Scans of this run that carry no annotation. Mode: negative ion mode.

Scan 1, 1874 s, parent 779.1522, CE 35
427.153   346
493.093   470
634.517   721
683.169   523
719.174   306
730.387   363
735.316   300
748.896   339
760.883   1000
761.857   479

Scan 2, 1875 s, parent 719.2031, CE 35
359.139   1000
398.269   432
509.196   362
598.853   399
606.528   749
639.316   455
674.609   462
688.009   576
700.695   920
704.581   745

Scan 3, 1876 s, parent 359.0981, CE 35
182.082   38
190.973   79
196.973   1000

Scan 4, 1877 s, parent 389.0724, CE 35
128.965   61
146.974   73
172.976   68
191.045   1000
209.086   58
371.152   273

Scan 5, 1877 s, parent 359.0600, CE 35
182.066   41
191.060   91
196.991   1000
341.141   32

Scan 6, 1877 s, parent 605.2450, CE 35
443.212   892
486.280   420
500.424   699
509.317   591
510.971   435
550.632   419
560.407   434
561.242   1000
587.201   822
595.967   401

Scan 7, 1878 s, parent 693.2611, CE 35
249.088   190
267.106   932
300.330   95
425.268   108
443.292   920
604.309   120
633.545   98
644.461   103
649.494   149
675.319   1000

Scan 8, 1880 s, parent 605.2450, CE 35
179.182   96
202.883   60
220.902   301
245.211   120
414.108   108
476.843   63
509.112   70
561.383   233
586.450   181
587.382   1000

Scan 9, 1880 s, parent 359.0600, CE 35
182.055   44
190.978   201
197.026   1000
341.066   57

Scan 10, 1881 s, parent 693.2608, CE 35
249.135   212
267.203   1000
425.204   83
443.316   921
564.438   71
602.792   69
609.129   63
610.891   60
657.227   227
675.399   368

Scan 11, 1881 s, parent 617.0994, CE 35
190.986   210
327.212   91
371.136   472
389.138   1000
419.278   113
570.916   108
581.091   867
598.625   281
599.272   213
608.725   110

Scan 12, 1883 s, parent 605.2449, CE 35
178.806   141
198.906   141
307.164   115
405.175   174
443.308   178
516.401   245
561.343   268
570.598   150
586.629   112
587.345   1000

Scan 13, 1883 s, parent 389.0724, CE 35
129.055   33
147.052   119
173.076   68
190.956   1000
196.973   33
237.254   38
342.966   62
371.198   264

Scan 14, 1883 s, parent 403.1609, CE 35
149.113   74
151.907   142
161.013   326
166.983   1000
179.141   377
223.016   33
241.187   54
385.112   103

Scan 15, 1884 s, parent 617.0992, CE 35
190.919   154
265.060   109
371.138   416
389.168   1000
419.195   222
571.191   173
572.216   84
573.560   94
580.924   701
599.071   388

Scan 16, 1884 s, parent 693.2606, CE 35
249.230   168
267.204   1000
443.294   675
487.496   115
543.929   85
604.596   130
635.110   95
648.402   163
675.478   583
676.456   108

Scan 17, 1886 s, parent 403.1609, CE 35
149.008   81
151.952   158
161.135   257
167.048   1000
179.131   408
223.132   54
241.210   41
356.946   32
385.287   173

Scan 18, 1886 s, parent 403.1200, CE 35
149.009   78
152.054   145
161.057   193
167.055   1000
179.092   525
223.175   65
241.020   65
385.178   133

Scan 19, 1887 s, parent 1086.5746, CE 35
431.374   37
757.461   46
954.748   30
971.606   98
1026.443   46
1044.588   56
1050.505   48
1051.531   129
1068.550   1000
1069.593   377

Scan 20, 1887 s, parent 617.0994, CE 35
190.965   163
327.232   131
371.074   385
382.906   103
389.068   1000
419.232   188
571.159   111
573.487   177
580.891   764
599.119   744

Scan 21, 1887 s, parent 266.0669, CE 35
113.850   34
115.004   35
132.002   1000
151.087   156
222.138   87
247.998   48

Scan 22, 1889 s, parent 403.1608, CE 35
122.974   49
149.075   74
151.907   186
161.087   214
166.947   1000
179.061   525
241.129   38
385.234   156

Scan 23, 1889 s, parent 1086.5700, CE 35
855.445   38
954.484   38
971.649   84
1026.778   36
1027.755   37
1044.564   46
1050.389   122
1051.636   278
1068.541   1000
1069.537   518

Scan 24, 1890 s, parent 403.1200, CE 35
143.129   34
149.042   66
151.937   149
161.086   190
167.054   1000
179.139   416
223.044   44
241.172   49
358.911   35
385.230   154

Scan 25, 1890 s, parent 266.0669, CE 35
131.982   1000
151.020   194
222.077   87
248.024   65

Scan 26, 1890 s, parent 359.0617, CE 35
146.928   63
148.062   53
174.030   53
191.064   1000
192.067   575
197.092   752
198.069   368
314.199   47
341.141   167
342.070   346

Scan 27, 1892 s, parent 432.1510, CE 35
288.213   913
330.238   1000
370.264   879
372.209   31

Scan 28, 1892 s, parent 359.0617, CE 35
128.946   31
147.091   81
172.952   86
190.969   1000
192.043   335
196.961   327
198.016   123
209.127   100
341.063   323
342.167   248

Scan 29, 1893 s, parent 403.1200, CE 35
143.041   42
149.066   106
151.867   195
161.069   297
167.045   1000
179.106   625
223.102   63
235.125   38
241.191   144
385.263   137

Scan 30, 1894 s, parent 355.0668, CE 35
191.060   1000
209.086   268
337.117   100

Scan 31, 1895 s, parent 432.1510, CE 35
288.125   1000
330.184   881
370.251   865

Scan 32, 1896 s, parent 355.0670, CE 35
146.893   37
191.033   1000
209.014   370
337.034   105

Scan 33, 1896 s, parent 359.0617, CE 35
128.941   56
146.926   158
148.005   38
173.036   76
190.970   1000
192.033   310
197.137   234
198.015   142
341.067   345
342.142   282

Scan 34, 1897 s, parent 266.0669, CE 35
87.963   40
114.054   32
131.950   1000
150.942   154
222.126   90
248.107   76

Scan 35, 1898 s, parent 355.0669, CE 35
146.940   47
190.978   1000
208.997   341
337.092   118

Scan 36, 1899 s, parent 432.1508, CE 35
288.201   1000
330.166   839
370.275   895
372.151   44
414.054   31

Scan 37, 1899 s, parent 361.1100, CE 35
137.050   735
142.986   214
178.997   625
180.933   776
191.003   663
192.019   463
192.991   560
199.190   462
317.119   280
343.190   1000

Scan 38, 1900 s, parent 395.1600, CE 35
125.010   266
142.876   152
232.917   151
251.136   336
293.177   1000
333.056   276
335.217   182
349.076   235
351.089   227
377.228   196

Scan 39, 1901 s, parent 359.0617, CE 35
128.977   42
146.936   86
173.028   80
190.991   1000
197.022   344
209.080   46
341.124   338

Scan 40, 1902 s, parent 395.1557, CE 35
124.931   177
233.195   182
251.082   224
293.158   1000
332.740   130
335.289   59
349.192   178
351.079   222
359.069   119
377.194   59

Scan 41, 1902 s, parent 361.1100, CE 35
112.892   349
136.985   602
143.036   440
178.862   727
180.928   777
192.058   673
193.087   943
199.118   1000
315.138   354
343.171   563

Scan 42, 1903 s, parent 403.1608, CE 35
320.142   1000

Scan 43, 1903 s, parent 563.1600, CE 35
401.263   47
419.252   1000
461.004   57

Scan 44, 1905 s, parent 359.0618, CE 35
129.016   59
146.917   114
172.963   76
191.004   1000
197.006   864
209.032   45
341.107   257

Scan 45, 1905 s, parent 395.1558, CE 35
125.019   208
142.848   141
233.071   159
251.204   385
293.063   1000
333.050   178
339.358   50
351.122   194
359.144   227
377.241   157

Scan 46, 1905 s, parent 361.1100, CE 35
112.955   281
118.891   219
136.903   436
179.049   416
180.938   432
193.114   241
197.157   331
199.173   1000
315.239   219
343.149   254

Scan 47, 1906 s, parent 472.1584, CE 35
300.085   382
343.149   270
385.320   92
404.301   1000
411.250   87
428.291   43
429.310   169
454.165   241

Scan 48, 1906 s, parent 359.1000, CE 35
147.005   65
172.991   34
182.058   33
190.989   716
196.984   1000
341.055   220

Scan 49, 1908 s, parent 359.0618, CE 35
172.954   37
181.980   36
191.056   338
197.073   1000
209.104   31
341.066   106

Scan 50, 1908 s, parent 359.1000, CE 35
182.069   49
191.050   289
197.027   1000
341.172   79

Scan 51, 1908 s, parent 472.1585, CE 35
300.230   399
343.076   291
385.300   71
404.240   1000
411.258   80
429.263   167
454.235   239

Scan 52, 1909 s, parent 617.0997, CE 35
190.915   255
327.097   188
371.192   297
389.135   1000
419.115   339
454.980   225
570.950   188
580.919   885
599.034   734
608.424   108

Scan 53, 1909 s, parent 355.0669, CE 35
146.994   43
191.029   1000
192.016   412
209.063   335
209.989   118
336.964   85
338.200   125

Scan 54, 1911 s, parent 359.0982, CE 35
191.008   94
197.009   1000
341.129   35

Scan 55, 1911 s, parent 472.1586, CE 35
300.211   334
343.098   269
385.313   53
404.218   1000
411.335   110
429.317   128
454.148   220

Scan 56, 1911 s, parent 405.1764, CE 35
160.839   77
163.111   49
181.133   198
225.063   207
243.306   69
249.266   104
320.182   440
321.164   1000
359.153   187
387.292   422

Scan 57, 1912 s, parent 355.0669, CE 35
148.126   33
191.027   1000
192.086   436
208.963   254
210.009   142
337.180   59
338.149   219

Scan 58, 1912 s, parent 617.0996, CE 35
190.983   229
371.151   639
383.157   107
389.043   1000
410.417   68
419.131   214
437.074   74
570.845   205
580.837   639
598.995   684

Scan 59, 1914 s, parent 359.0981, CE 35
181.976   37
190.983   56
197.007   1000
197.988   683

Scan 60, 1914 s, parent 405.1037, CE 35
181.081   53
225.177   186
276.124   98
289.243   47
320.189   1000
321.238   528
359.121   133
361.275   45
386.316   50
387.272   351

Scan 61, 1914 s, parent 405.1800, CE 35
152.957   61
169.053   52
181.206   181
276.021   149
303.268   56
320.255   322
321.173   1000
358.998   196
361.275   198
387.154   565

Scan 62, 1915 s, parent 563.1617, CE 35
419.170   1000
461.106   52

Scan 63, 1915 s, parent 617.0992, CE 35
191.081   115
371.077   501
373.140   115
389.207   1000
419.181   138
488.210   59
571.205   193
573.038   102
580.875   351
599.107   501

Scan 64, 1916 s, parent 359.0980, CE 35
182.038   31
190.967   40
196.992   1000
198.005   469

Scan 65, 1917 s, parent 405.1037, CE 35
166.996   95
167.942   56
181.205   89
225.174   67
276.014   178
320.124   1000
321.163   439
359.092   208
386.161   48
387.290   308

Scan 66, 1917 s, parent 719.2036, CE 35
359.112   1000
595.639   38
617.133   35
682.309   41
701.211   61
710.020   41

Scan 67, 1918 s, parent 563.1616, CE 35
419.251   1000
461.133   36

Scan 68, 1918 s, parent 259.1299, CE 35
127.911   1000
214.992   34
223.102   82
241.162   431

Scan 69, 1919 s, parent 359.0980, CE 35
182.133   48
197.062   1000
198.003   511

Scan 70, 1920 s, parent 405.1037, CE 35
167.044   240
167.946   153
225.035   87
243.225   93
276.161   338
320.137   1000
321.147   658
359.131   690
361.127   115
387.189   373

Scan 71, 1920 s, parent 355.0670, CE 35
146.953   45
191.003   1000
209.041   379
337.061   137

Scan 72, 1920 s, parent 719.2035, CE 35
315.354   57
359.175   1000
556.446   70
645.502   64
671.075   77
678.964   149
683.628   91
700.376   92
703.408   83
711.015   77

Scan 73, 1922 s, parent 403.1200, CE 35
152.066   175
166.965   1000
179.087   88
223.093   32
385.359   57

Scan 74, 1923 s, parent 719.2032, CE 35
341.332   36
359.150   1000
470.796   66
511.260   36
521.521   44
556.341   43
563.499   34
681.788   56
686.885   30
701.087   36

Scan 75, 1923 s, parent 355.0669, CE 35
146.886   37
191.035   1000
209.087   299
337.100   149

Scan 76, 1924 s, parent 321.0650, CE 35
241.107   1000
259.191   50
303.184   129

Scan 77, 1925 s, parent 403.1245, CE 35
151.932   213
161.059   42
166.986   1000
179.145   119
241.167   31
385.225   45

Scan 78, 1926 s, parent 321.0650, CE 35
241.103   1000
303.161   91

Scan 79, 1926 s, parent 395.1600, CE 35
197.013   577
232.993   108
251.316   260
258.947   75
293.168   691
332.907   122
349.180   138
351.245   218
359.181   1000
377.307   261

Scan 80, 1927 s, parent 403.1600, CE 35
152.010   155
161.138   64
166.979   1000
179.013   129
241.077   35
385.279   54

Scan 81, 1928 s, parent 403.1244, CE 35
151.996   205
161.100   51
166.972   1000
179.043   177
241.114   45
385.193   48

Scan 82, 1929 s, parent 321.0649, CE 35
96.894   58
241.131   1000
303.011   55

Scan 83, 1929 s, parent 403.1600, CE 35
151.945   171
161.067   82
167.048   1000
179.028   204
241.092   43
385.271   59

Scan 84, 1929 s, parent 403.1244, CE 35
149.126   93
152.013   114
161.201   306
166.935   1000
167.952   547
179.113   502
180.008   179
320.284   554
385.275   137
386.316   88

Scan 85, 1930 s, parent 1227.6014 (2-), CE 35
1139.581   156
1178.625   75
1187.576   223
1188.202   190
1196.949   194
1199.605   149
1200.802   534
1209.592   929
1210.213   1000
1968.322   128

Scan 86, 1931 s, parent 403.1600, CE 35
149.061   41
151.979   155
161.122   104
166.984   1000
179.050   268
241.190   41
385.259   76

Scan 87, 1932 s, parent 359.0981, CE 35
182.042   31
191.061   106
196.974   1000
341.112   45

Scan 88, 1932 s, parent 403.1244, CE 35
148.998   167
151.958   178
161.139   333
162.138   111
166.961   861
168.024   495
179.003   1000
180.107   312
320.247   667
385.120   226

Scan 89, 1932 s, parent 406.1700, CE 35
127.942   182
179.063   93
185.066   106
196.115   172
268.121   1000
277.157   311
286.160   993
310.913   106
360.116   109
388.186   902

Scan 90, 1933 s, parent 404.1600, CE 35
151.922   166
161.018   320
162.012   183
166.959   1000
168.024   863
179.077   765
180.140   560
320.205   990
385.149   157
386.220   266

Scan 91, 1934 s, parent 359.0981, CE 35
182.043   57
191.071   180
197.000   1000
341.149   87

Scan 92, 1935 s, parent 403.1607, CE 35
151.969   212
152.950   174
161.015   492
161.975   281
166.998   723
167.935   519
179.098   1000
180.067   741
320.222   1000
386.331   271

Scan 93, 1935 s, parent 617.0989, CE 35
199.003   82
371.001   447
389.231   1000
437.218   112
449.202   140
570.482   89
573.104   113
580.914   496
599.018   732
607.956   210

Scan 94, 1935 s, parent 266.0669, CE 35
87.974   42
115.011   33
131.922   1000
151.002   201
222.064   99
248.118   92

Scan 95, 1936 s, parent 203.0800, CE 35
115.927   291
141.977   157
159.009   1000
186.051   103

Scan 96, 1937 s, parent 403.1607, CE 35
130.960   180
161.086   335
162.071   196
166.986   392
168.035   331
179.059   1000
180.079   449
320.160   727
385.163   289
386.165   358

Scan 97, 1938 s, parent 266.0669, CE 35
87.960   35
114.972   35
132.022   1000
150.992   250
222.041   124
248.057   57

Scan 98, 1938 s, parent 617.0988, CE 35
191.021   181
371.160   363
389.218   890
401.029   154
419.019   147
515.933   143
573.172   106
580.147   138
581.066   978
599.093   1000

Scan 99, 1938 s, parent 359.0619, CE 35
128.895   39
147.009   57
173.005   37
182.061   38
191.037   574
197.042   1000
209.016   45
341.121   178

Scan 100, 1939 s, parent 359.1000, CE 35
128.836   31
172.975   47
182.035   49
191.008   595
197.030   1000
209.112   56
260.797   30
327.229   37
341.133   167

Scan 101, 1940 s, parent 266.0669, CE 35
131.993   1000
150.974   218
222.099   68
248.029   80

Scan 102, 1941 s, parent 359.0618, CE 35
128.952   53
146.920   81
172.996   101
191.042   1000
197.013   795
209.166   45
341.142   356

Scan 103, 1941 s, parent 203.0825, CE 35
116.014   323
142.067   157
159.004   1000
173.044   32
186.069   107

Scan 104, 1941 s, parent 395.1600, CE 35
124.951   331
197.093   86
233.150   265
251.146   338
293.148   1000
307.141   69
319.192   76
332.830   176
351.215   282
377.225   340

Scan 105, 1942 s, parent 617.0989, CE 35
190.993   304
370.953   414
389.216   704
412.237   113
413.132   106
419.148   180
571.166   109
572.386   202
581.033   378
599.293   1000

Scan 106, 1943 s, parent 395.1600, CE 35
125.003   173
142.864   91
233.077   177
251.148   275
277.219   41
293.159   1000
332.938   103
351.181   230
359.183   102
377.360   119

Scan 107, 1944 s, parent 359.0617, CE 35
128.947   35
147.041   78
172.914   63
191.046   1000
197.016   415
209.069   37
341.074   278

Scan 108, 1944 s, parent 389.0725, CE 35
128.929   43
146.933   97
172.975   44
190.959   1000
209.045   71
343.087   112
371.226   250

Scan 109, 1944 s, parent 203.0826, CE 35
116.002   298
142.014   151
159.092   1000
186.114   98

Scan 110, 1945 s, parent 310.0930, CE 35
128.926   372
131.986   58
146.015   127
160.084   1000
172.058   127
174.052   216
202.103   545
214.111   123
232.133   77
292.178   854

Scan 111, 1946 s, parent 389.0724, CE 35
128.906   34
146.961   102
172.899   71
191.030   1000
209.019   71
343.203   78
371.034   267

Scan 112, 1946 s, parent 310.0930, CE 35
128.956   571
131.917   60
146.043   64
160.048   537
171.965   60
174.026   185
202.082   326
214.083   227
231.900   135
292.154   1000

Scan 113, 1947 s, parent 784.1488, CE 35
346.235   233
437.200   1000
738.141   31
762.407   72

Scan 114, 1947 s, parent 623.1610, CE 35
415.219   1000

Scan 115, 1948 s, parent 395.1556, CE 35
125.007   110
126.002   116
234.212   170
251.260   188
252.180   143
293.082   602
294.164   1000
334.058   358
352.209   391
378.133   364

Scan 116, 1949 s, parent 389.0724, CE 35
128.854   38
146.953   88
172.970   77
190.918   1000
209.022   69
371.114   239

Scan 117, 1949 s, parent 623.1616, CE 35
415.176   1000

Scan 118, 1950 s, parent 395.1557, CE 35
234.053   370
251.288   328
252.121   524
293.076   817
294.106   1000
320.120   238
334.212   241
352.201   497
377.299   330
378.248   296

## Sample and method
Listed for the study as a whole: food metagenome, blank sample
Instrument: LTQ-FT (Thermo Fisher Scientific)
Sample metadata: organism: food metagenome; food: Tofu
Project: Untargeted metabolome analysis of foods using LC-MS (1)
